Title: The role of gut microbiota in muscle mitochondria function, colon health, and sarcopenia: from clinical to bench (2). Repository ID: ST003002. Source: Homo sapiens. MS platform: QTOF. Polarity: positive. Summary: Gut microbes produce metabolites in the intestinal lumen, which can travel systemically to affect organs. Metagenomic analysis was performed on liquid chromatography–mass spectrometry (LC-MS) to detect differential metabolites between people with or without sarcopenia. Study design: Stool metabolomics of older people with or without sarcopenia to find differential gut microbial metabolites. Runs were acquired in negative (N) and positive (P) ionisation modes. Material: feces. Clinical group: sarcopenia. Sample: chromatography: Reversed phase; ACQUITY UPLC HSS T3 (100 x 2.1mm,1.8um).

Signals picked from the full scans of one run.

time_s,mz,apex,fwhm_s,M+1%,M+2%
321,195.039,2.5e3,4,-,-
321,246.243,1.1e4,3,11,-
321,189.023,2.0e3,4,-,-
323,549.343,2.2e4,4,25,4
325,367.209,2.1e3,4,20,-
326,290.269,3.4e3,3,17,-
331,461.146,7.6e3,4,19,27
331,899.300,4.0e3,3,38,61
331,207.092,3.3e3,4,13,-
332,439.165,2.2e5,4,19,25
332,421.154,1.2e4,4,18,24
332,307.202,9.3e3,3,17,-
332,329.184,3.3e3,3,18,-
332,635.376,2.5e3,2,36,-
332,403.142,2.4e3,4,24,29
332,767.337,1.8e3,2,34,33
332,490.352,1.9e3,5,34,-
334,395.197,2.6e3,4,26,-
335,251.125,2.6e3,3,-,-
336,211.133,4.6e3,3,12,-
337,720.350,2.0e3,4,38,37
337,337.212,6.4e3,3,17,-
337,305.186,5.4e3,3,15,-
337,359.194,3.2e3,3,16,-
339,128.026,3.3e3,4,-,-
340,427.266,3.6e3,4,20,-
340,435.213,2.1e3,3,26,-
340,453.143,2.0e3,3,22,32
341,396.326,8.3e3,3,26,-
342,398.343,3.5e5,4,23,2
342,831.651,7.9e3,2,53,33
342,379.295,6.7e3,5,21,-
342,858.669,1.9e3,3,52,-
344,383.326,2.0e3,3,20,-
345,486.368,4.6e3,3,29,-
346,335.160,2.0e3,3,21,-
348,226.180,2.5e3,3,-,-
349,647.306,2.8e3,3,34,-
350,400.357,1.2e4,3,22,-
357,743.341,2.1e3,4,36,36
